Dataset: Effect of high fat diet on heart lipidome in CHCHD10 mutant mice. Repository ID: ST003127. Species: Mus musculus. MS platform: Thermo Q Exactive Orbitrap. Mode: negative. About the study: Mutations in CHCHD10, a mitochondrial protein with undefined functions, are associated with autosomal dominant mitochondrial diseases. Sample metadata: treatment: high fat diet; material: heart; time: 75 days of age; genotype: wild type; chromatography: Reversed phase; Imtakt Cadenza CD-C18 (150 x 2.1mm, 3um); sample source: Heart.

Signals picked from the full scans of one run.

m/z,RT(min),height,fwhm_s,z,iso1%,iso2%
1491.0509,23.46,4.0e4,19,-,-,-
1562.9837,23.46,3.9e4,33,-,-,-
1418.0136,23.48,4.9e4,10,1,78,-
948.8035,23.50,5.4e4,8,1,67,-
1104.8591,23.52,6.6e4,11,1,64,-
796.7414,23.56,6.7e4,10,1,58,-
1054.8435,23.56,6.4e4,11,1,66,27
1532.9431,23.56,5.4e4,29,-,-,-
1028.8285,23.56,5.2e4,11,1,59,-
327.1807,23.56,4.7e4,200,-,-,-
341.1961,23.56,3.6e4,69,-,-,-
297.1534,23.58,2.9e5,264,-,-,-
862.6859,23.58,2.2e5,11,1,69,23
312.1727,23.58,1.6e5,263,1,12,-
848.7731,23.58,6.6e4,14,1,56,-
752.7147,23.58,5.7e4,8,1,56,-
296.0627,23.58,4.0e4,52,-,-,-
1459.0505,23.60,1.3e5,20,1,34,-
874.7890,23.60,8.4e4,11,1,67,-
1434.0442,23.60,4.5e4,7,-,-,-
1080.8582,23.60,4.5e4,13,1,74,-
313.1652,23.62,4.7e4,252,-,-,-
231.9319,23.64,2.3e5,124,-,-,-
927.9500,23.64,7.1e4,11,1,74,26
1484.0692,23.64,6.1e4,8,1,59,-
909.5102,23.64,4.9e4,7,1,48,-
248.9221,23.70,4.1e4,74,-,-,-
976.8356,23.76,5.4e4,8,1,80,-
497.1679,23.78,4.6e4,68,1,30,-
410.1624,23.84,7.6e4,40,1,22,-
1418.1060,23.86,6.8e4,11,1,82,44
424.1783,23.86,5.7e4,41,-,-,-
969.9962,23.86,4.8e4,11,1,74,31
780.7463,23.86,4.1e4,11,1,51,-
347.0603,23.86,3.6e4,162,-,-,-
876.8047,23.88,7.9e4,13,1,61,-
902.8204,23.90,8.3e4,11,1,73,-
736.0459,23.94,6.4e4,101,-,-,-
723.4804,23.94,5.9e4,6,2,71,-
1486.1670,24.16,8.7e4,14,1,107,66
904.8361,24.16,8.7e4,12,1,62,-
930.8518,24.16,6.3e4,13,1,71,-
1466.9743,24.18,1.0e5,268,-,-,-
734.0489,24.18,5.8e4,94,-,-,-
723.4800,24.22,5.9e4,10,2,86,-
733.0506,24.24,5.5e4,72,-,-,-
850.5617,24.32,5.2e4,17,-,-,-
885.5519,24.38,1.4e5,5,1,52,21
767.5441,24.38,1.2e5,43,-,-,-
792.5553,24.38,9.7e4,31,-,-,-
832.6089,24.38,7.3e4,16,-,-,-
762.5095,24.38,5.6e4,37,-,-,-
826.5625,24.38,4.4e4,13,-,-,-
747.5190,24.38,4.4e4,72,-,-,-
932.8677,24.46,6.5e4,12,1,66,33
221.8428,24.50,4.0e4,99,-,-,-
735.0450,24.52,1.2e5,72,-,-,-
737.0434,24.52,5.1e4,71,-,-,-
723.4800,24.52,3.8e4,7,2,95,-
885.5521,24.62,1.2e5,5,1,51,-
885.5521,24.72,2.1e5,5,1,54,-
832.6088,24.72,9.7e4,5,-,-,-
762.5095,24.72,9.3e4,5,1,39,-
826.5626,24.72,6.9e4,5,-,-,-
788.5247,24.72,4.9e4,5,1,55,-
255.8227,24.88,6.6e4,116,-,-,-
257.8197,24.90,7.1e4,111,-,-,-
299.8667,24.96,5.2e4,180,-,-,-
886.5556,25.02,6.2e4,6,-,-,-
826.5623,25.02,4.1e4,5,-,-,-
297.8696,25.08,5.4e4,182,-,-,-
885.5521,25.12,1.2e5,5,1,62,-
832.6093,25.12,5.4e4,11,1,51,-
762.5097,25.12,5.3e4,5,1,47,-
219.8457,25.12,4.6e4,137,-,-,-
834.5311,25.12,4.1e4,22,-,-,-
361.1641,25.16,4.6e4,217,-,-,-
271.0554,25.18,1.2e5,211,-,-,-
396.1470,25.37,1.5e5,143,-,-,-
410.1628,25.39,1.5e5,158,1,20,-
382.1314,25.39,5.4e4,160,-,-,-
378.1542,25.39,4.7e4,199,-,-,-
261.8929,25.39,3.8e4,184,-,-,-
492.1103,25.41,2.1e5,143,-,-,-
885.5526,25.45,9.0e4,6,-,-,-
826.5628,25.45,4.3e4,6,-,-,-
424.1787,25.49,1.0e5,147,-,-,-
1191.0679,25.53,4.3e4,10,1,46,-
495.1400,25.55,3.8e4,135,-,-,-
1190.0655,25.55,3.6e4,10,-,-,-
493.1129,25.61,5.2e4,121,-,-,-
296.0630,25.67,4.0e4,147,-,-,-
494.1069,25.69,2.4e5,143,-,-,-
496.1034,25.69,1.2e5,140,-,-,-
790.5415,25.73,2.4e5,5,-,-,-
766.5416,25.73,2.3e5,5,1,49,15
774.5465,25.73,1.4e5,5,1,44,-
885.5531,25.73,1.3e5,5,-,-,-
854.5945,25.73,1.3e5,5,1,51,-
832.6095,25.73,9.5e4,5,-,-,-
